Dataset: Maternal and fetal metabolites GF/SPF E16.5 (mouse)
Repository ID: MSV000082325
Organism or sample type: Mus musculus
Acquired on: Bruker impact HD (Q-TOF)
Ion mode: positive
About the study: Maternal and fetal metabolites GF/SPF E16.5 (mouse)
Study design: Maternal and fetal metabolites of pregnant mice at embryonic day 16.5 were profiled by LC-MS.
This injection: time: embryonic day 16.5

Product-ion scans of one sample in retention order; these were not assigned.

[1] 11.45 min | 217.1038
Large [> 20 %]: [217.104]
Small [≤ 20 %]: [80.950; 133.928; 135.925; 152.936; 175.953]

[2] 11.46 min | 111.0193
Large [> 20 %]: [78.999; 83.998; 88.002; 89.002; 97.009; 98.998; 100.012; 106.013]

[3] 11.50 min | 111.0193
Large [> 20 %]: [78.998; 88.004; 97.009; 98.003]
Small [≤ 20 %]: [79.998; 83.996; 90.978; 93.999; 100.014; 100.849; 102.955; 107.014; 109.016; 111.023]

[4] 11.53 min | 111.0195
Large [> 20 %]: [78.999; 88.005; 97.008; 100.010; 109.016]
Small [≤ 20 %]: [79.996; 89.004; 91.006; 98.006; 102.986; 111.020]

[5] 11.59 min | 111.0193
Large [> 20 %]: [78.998; 88.004; 97.007; 98.007; 100.013; 109.016]
Small [≤ 20 %]: [89.003; 98.960; 107.848]

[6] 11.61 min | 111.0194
Large [> 20 %]: [78.944; 78.998; 80.000; 88.002; 88.080; 89.005; 91.002; 97.009; 98.009; 100.012; 100.995]
Small [≤ 20 %]: [78.914; 79.915; 109.020]

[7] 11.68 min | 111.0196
Large [> 20 %]: [78.999; 83.996; 88.002; 93.003; 97.008; 98.000; 100.011; 101.011; 109.013]
Small [≤ 20 %]: [91.007; 96.985; 97.886; 99.859; 102.951]

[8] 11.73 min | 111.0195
Large [> 20 %]: [78.999; 88.003; 97.008; 98.004; 100.013]
Small [≤ 20 %]: [99.013; 106.015]

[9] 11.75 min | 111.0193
Large [> 20 %]: [74.939; 78.998; 83.995; 88.003; 89.003; 97.007; 100.011; 106.010; 107.007; 109.019]
Small [≤ 20 %]: [92.998; 98.008; 98.998; 104.993; 111.021]

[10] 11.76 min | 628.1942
Large [> 20 %]: [87.041; 167.061; 207.031; 223.061; 225.043; 281.049; 283.052; 285.011; 297.081; 299.070; 355.067; 356.069; 371.102; 372.100; 373.099; 445.121]
Small [≤ 20 %]: [250.968; 265.014; 267.002; 357.071; 374.077; 446.128]

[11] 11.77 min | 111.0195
Large [> 20 %]: [78.998; 84.996; 88.004; 91.006; 97.009; 100.012; 109.016]
Small [≤ 20 %]: [78.018; 83.997; 93.000; 108.116]

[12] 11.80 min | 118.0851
Large [> 20 %]: [118.084]
Small [≤ 20 %]: [76.932]

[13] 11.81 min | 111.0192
Large [> 20 %]: [78.998; 88.004; 97.008]
Small [≤ 20 %]: [83.996; 89.004; 91.006; 98.006; 100.010; 101.014; 106.012; 109.014]

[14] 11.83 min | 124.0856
Large [> 20 %]: [124.085]
Small [≤ 20 %]: [121.007]

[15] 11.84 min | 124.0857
Large [> 20 %]: [124.086]
Small [≤ 20 %]: [83.061; 96.082; 115.963; 116.970]

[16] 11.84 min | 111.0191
Large [> 20 %]: [79.000; 88.004; 97.009; 109.020]
Small [≤ 20 %]: [83.993; 89.002; 93.000; 100.016; 101.011; 101.099; 102.104; 106.010]

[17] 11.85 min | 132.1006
Large [> 20 %]: [86.094; 100.013; 111.018; 121.967; 132.102]
Small [≤ 20 %]: [86.025; 88.003; 89.889; 119.019; 119.141; 120.031; 126.964]

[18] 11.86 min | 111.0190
Large [> 20 %]: [78.997; 79.997; 83.059; 88.002; 89.003; 97.010; 97.031; 97.971; 99.020; 99.893; 100.010; 100.992; 107.010]

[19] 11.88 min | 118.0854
Large [> 20 %]: [118.086]
Small [≤ 20 %]: [76.934]

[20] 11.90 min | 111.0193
Large [> 20 %]: [78.998; 88.003; 97.009; 100.008]
Small [≤ 20 %]: [98.011; 101.008; 109.020; 111.018]

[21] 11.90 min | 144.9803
Large [> 20 %]: [121.965; 131.961; 144.982]
Small [≤ 20 %]: [116.969; 122.965; 123.964]

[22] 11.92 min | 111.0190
Large [> 20 %]: [83.996; 88.003; 97.006]
Small [≤ 20 %]: [78.999; 91.003; 106.014; 107.933]

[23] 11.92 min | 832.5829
Large [> 20 %]: [146.981; 184.073; 651.531; 830.569; 832.582]
Small [≤ 20 %]: [86.094; 185.078; 203.126; 626.525; 627.536; 645.480; 647.497; 648.511; 649.516; 650.518; 652.536; 670.651; 771.484; 772.503; 773.507; 774.509; 830.483]

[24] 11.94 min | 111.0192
Large [> 20 %]: [78.999; 88.003; 97.009]
Small [≤ 20 %]: [83.995; 89.001; 93.002; 98.000; 100.009; 106.016; 109.016]

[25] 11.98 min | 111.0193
Large [> 20 %]: [78.998; 88.003; 93.001; 97.007; 100.011; 109.018]
Small [≤ 20 %]: [91.007; 91.987]

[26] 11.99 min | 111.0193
Large [> 20 %]: [78.999; 88.003; 97.008; 109.018]
Small [≤ 20 %]: [89.001; 97.997; 99.989; 100.009; 102.955]

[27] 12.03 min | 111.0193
Large [> 20 %]: [78.999; 88.003; 97.008]
Small [≤ 20 %]: [89.003; 97.993; 100.012; 106.008; 107.014; 109.019; 111.021]

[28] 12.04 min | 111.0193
Large [> 20 %]: [88.003; 97.009]
Small [≤ 20 %]: [78.998; 79.996; 98.007; 100.013; 106.014; 111.020]

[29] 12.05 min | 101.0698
Large [> 20 %]: [101.070]
Small [≤ 20 %]: [79.994; 80.992; 98.004]

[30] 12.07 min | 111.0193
Large [> 20 %]: [88.003; 97.007; 100.013; 106.015]
Small [≤ 20 %]: [98.006; 101.092; 109.017]

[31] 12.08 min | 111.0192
Large [> 20 %]: [79.996; 88.003; 97.008; 97.999]
Small [≤ 20 %]: [87.923; 100.013; 111.016]

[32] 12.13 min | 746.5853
Large [> 20 %]: [184.072; 605.551; 746.596]
Small [≤ 20 %]: [185.075; 361.274; 606.553; 743.555]

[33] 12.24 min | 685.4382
Large [> 20 %]: [685.438]
Small [≤ 20 %]: [87.042; 131.084; 145.056; 145.090; 184.064; 184.085; 200.117; 203.127; 229.142; 252.055; 258.135; 297.092; 314.237; 334.932; 440.213; 494.353; 497.283; 554.529; 577.522; 585.313; 683.492]

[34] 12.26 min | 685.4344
Large [> 20 %]: [685.436]
Small [≤ 20 %]: [87.044; 101.059; 145.089; 184.072; 200.120; 203.133; 229.135; 233.156; 258.145; 283.279; 284.711; 287.184; 323.801; 360.205; 399.238; 452.311; 589.277; 591.533; 665.441; 666.631; 677.997]

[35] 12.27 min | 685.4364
Large [> 20 %]: [685.435]
Small [≤ 20 %]: [87.044; 145.099; 158.997; 184.073; 229.137; 233.168; 258.171; 261.163; 313.727; 331.207; 410.505; 411.241; 417.249; 435.264; 554.329; 601.402; 662.857; 665.457; 682.453; 683.399; 683.439]

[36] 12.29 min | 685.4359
Large [> 20 %]: [685.439]
Small [≤ 20 %]: [87.045; 117.091; 184.072; 200.125; 203.126; 208.029; 233.156; 282.269; 327.238; 341.191; 406.187; 417.246; 474.675; 496.272; 531.323; 543.935; 545.375; 669.462; 669.545; 670.073; 671.561]

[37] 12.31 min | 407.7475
Large [> 20 %]: [85.101; 87.102; 140.980; 156.998; 163.012; 170.841; 173.002; 173.974; 174.988; 176.978; 184.074; 199.023; 205.017; 209.085; 217.037; 224.904; 264.269; 335.278; 337.147; 354.194; 358.201; 368.206]

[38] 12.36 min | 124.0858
Large [> 20 %]: [124.085]
Small [≤ 20 %]: [115.956]

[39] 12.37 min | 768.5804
Large [> 20 %]: [101.070; 184.072; 627.526; 629.549; 709.524; 768.589]
Small [≤ 20 %]: [102.071; 146.980; 164.006; 341.298; 563.537; 564.545; 622.481; 623.500; 624.491; 624.525; 628.550; 630.556; 631.562; 710.501; 765.538; 766.552]

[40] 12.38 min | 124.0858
Large [> 20 %]: [124.086]
Small [≤ 20 %]: [115.963]

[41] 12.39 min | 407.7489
Large [> 20 %]: [86.094; 103.050; 124.999; 128.950; 140.984; 147.013; 166.059; 168.988; 176.065; 191.038; 199.001; 232.044; 239.040; 240.004; 240.057; 254.060; 337.167; 339.153; 349.147; 377.318; 405.193; 407.752]

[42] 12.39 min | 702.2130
Large [> 20 %]: [184.072; 223.063; 225.041; 266.998; 281.051; 285.008; 297.080; 299.058; 355.068; 359.027; 371.099; 372.100; 373.100; 429.087; 445.118; 447.120; 563.542]
Small [≤ 20 %]: [207.033; 356.071; 446.117; 700.520; 702.217]

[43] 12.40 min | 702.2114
Large [> 20 %]: [184.072; 223.063; 225.043; 266.998; 281.050; 285.005; 299.060; 355.070; 356.066; 359.028; 371.099; 372.099; 373.096; 429.091; 430.085; 445.121; 446.121]
Small [≤ 20 %]: [207.031; 357.070; 360.027; 563.540; 698.951]

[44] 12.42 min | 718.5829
Large [> 20 %]: [184.072; 538.522; 556.528; 557.531]
Small [≤ 20 %]: [125.002; 203.128; 239.236; 282.279; 287.685; 300.292; 316.207; 319.299; 495.274; 539.528; 558.540; 575.517; 716.523; 718.580]

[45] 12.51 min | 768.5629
Large [> 20 %]: [184.073; 627.534; 628.532; 629.547; 768.559]
Small [≤ 20 %]: [86.096; 101.071; 146.984; 185.075; 186.076; 239.238; 332.302; 339.288; 603.523; 630.553; 631.565; 709.513; 710.515; 765.372; 765.488; 766.557]

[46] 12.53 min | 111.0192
Large [> 20 %]: [78.996; 83.997; 88.003; 89.001; 97.009; 98.001; 100.013; 101.007; 106.014; 109.019]

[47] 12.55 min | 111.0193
Large [> 20 %]: [88.003; 91.009; 97.009; 106.014; 109.017]
Small [≤ 20 %]: [79.001; 83.995; 93.001; 100.009; 101.010]

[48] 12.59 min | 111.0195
Large [> 20 %]: [78.999; 88.003; 97.998; 109.017]
Small [≤ 20 %]: [94.061; 97.009; 98.995; 100.012; 101.012; 106.013; 108.886]

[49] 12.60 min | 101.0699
Large [> 20 %]: [101.070]
Small [≤ 20 %]: [78.997; 79.996; 88.123; 88.999]

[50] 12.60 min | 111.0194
Large [> 20 %]: [78.999; 83.995; 84.996; 88.001; 97.009; 98.000; 100.012; 109.017; 111.017]
Small [≤ 20 %]: [87.000]

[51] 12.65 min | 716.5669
Large [> 20 %]: [184.073; 264.268; 536.503; 698.574]
Small [≤ 20 %]: [184.808; 185.074; 252.268; 253.276; 265.274; 282.269; 504.340; 506.493; 518.497; 537.494; 554.500; 574.501; 577.519; 698.484; 699.568; 700.561; 713.468; 713.587]

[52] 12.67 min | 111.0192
Large [> 20 %]: [78.997; 83.997; 88.003; 97.009; 106.017; 109.018]
Small [≤ 20 %]: [93.001; 99.059; 102.952; 111.022]

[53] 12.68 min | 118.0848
Large [> 20 %]: [118.087]
Small [≤ 20 %]: [76.935]

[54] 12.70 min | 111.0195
Large [> 20 %]: [78.997; 88.004; 89.002; 97.008; 100.010]
Small [≤ 20 %]: [83.988; 84.991; 98.007; 100.998; 105.995]

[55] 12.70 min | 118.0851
Large [> 20 %]: [118.085]
Small [≤ 20 %]: [75.922]

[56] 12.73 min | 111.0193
Large [> 20 %]: [88.004; 91.007; 97.011]
Small [≤ 20 %]: [83.062; 88.962; 93.000; 97.999; 100.015; 104.018; 106.012; 109.008; 111.019]

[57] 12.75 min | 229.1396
Large [> 20 %]: [229.140]
Small [≤ 20 %]: [129.967; 147.092; 148.084; 149.069; 163.957; 164.968; 166.194; 168.072; 188.976]

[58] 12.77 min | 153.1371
Large [> 20 %]: [153.137]
Small [≤ 20 %]: [124.966; 125.082; 125.957]

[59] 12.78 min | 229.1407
Large [> 20 %]: [229.141]
Small [≤ 20 %]: [107.060; 115.965; 119.973; 124.084; 145.952; 163.944; 181.977; 184.890; 186.989; 201.081; 201.101; 204.990; 211.125; 212.125; 227.122]

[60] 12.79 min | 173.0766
Large [> 20 %]: [173.076]
Small [≤ 20 %]: [89.908; 129.103; 130.056; 151.007; 160.086]

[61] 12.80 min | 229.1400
Large [> 20 %]: [229.143]
Small [≤ 20 %]: [90.094; 119.970; 128.955; 129.976; 145.953; 146.100; 149.074; 186.982; 189.123; 192.875; 213.122]

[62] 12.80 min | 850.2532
Large [> 20 %]: [223.064; 266.997; 281.051; 299.066; 355.072; 356.071; 357.071; 359.023; 371.099; 372.103; 445.120; 447.115; 669.488; 807.997; 846.596]
Small [≤ 20 %]: [146.979; 184.072; 285.014; 286.005; 341.018; 780.554; 793.473]

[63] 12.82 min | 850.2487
Large [> 20 %]: [223.064; 281.051; 299.062; 341.016; 355.069; 356.071; 371.101; 372.101; 445.115]
Small [≤ 20 %]: [184.071; 225.042; 266.999; 283.038; 285.008; 297.083; 357.070; 359.027; 360.027; 429.092; 446.120; 807.997; 850.252]
